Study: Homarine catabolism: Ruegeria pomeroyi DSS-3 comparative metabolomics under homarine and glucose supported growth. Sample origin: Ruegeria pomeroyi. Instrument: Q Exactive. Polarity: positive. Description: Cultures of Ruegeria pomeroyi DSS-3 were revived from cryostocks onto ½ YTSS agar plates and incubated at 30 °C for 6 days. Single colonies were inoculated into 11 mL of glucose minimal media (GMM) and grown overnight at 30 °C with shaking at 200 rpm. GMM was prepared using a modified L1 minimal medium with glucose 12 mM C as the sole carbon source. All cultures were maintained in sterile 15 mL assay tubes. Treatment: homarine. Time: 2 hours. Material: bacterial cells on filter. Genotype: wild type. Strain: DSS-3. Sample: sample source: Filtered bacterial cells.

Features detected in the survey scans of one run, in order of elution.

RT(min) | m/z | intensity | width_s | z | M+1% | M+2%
14.23 | 596.8975 | 6.7e4 | 9 | - | - | -
14.23 | 294.9750 | 6.3e4 | 15 | - | - | -
14.23 | 690.9718 | 5.9e4 | 8 | - | - | -
14.23 | 596.9970 | 5.5e4 | 8 | - | - | -
14.23 | 278.0119 | 4.1e4 | 8 | - | - | -
14.23 | 60.0674 | 3.6e4 | 49 | - | - | -
14.23 | 336.0017 | 3.3e4 | 11 | - | - | -
14.23 | 599.9554 | 3.3e4 | 8 | - | - | -
14.23 | 100.0874 | 3.2e4 | 22 | - | - | -
14.23 | 274.2742 | 3.1e4 | 140 | - | - | -
14.23 | 233.9148 | 3.0e4 | 4 | - | - | -
14.23 | 264.0316 | 1.9e4 | 15 | - | - | -
14.23 | 246.0282 | 1.8e4 | 13 | - | - | -
14.23 | 154.0863 | 1.7e4 | 146 | - | - | -
14.23 | 215.0881 | 1.6e4 | 17 | - | - | -
14.25 | 221.0078 | 9.8e4 | 20 | - | - | -
14.25 | 134.0273 | 8.9e4 | 9 | - | - | -
14.25 | 765.4945 | 6.8e4 | 12 | 1 | 73 | -
14.25 | 827.9462 | 3.0e4 | 19 | - | - | -
14.25 | 94.5459 | 2.9e4 | 24 | - | - | -
14.25 | 261.0048 | 2.7e4 | 17 | - | - | -
14.25 | 231.9941 | 2.6e4 | 9 | - | - | -
14.25 | 111.0669 | 2.3e4 | 11 | - | - | -
14.25 | 692.9691 | 2.2e4 | 8 | - | - | -
14.25 | 210.0584 | 2.1e4 | 41 | - | - | -
14.25 | 67.0424 | 2.0e4 | 29 | - | - | -
14.26 | 350.9320 | 7.8e4 | 13 | - | - | -
14.26 | 261.9971 | 1.9e4 | 21 | - | - | -
14.26 | 128.0708 | 1.7e4 | 102 | - | - | -
14.26 | 143.1544 | 1.7e4 | 56 | - | - | -
14.26 | 350.9436 | 1.6e4 | 12 | - | - | -
14.28 | 218.9748 | 1.0e5 | 23 | - | - | -
14.28 | 235.9507 | 4.8e4 | 15 | - | - | -
14.28 | 651.4986 | 2.7e4 | 14 | - | - | -
14.28 | 256.2635 | 2.5e4 | 33 | - | - | -
14.28 | 882.4842 | 2.3e4 | 12 | - | - | -
14.28 | 368.9428 | 2.0e4 | 13 | - | - | -
14.28 | 66.0346 | 1.9e4 | 60 | - | - | -
14.29 | 141.0005 | 6.3e4 | 29 | - | - | -
14.29 | 236.9854 | 3.2e4 | 20 | - | - | -
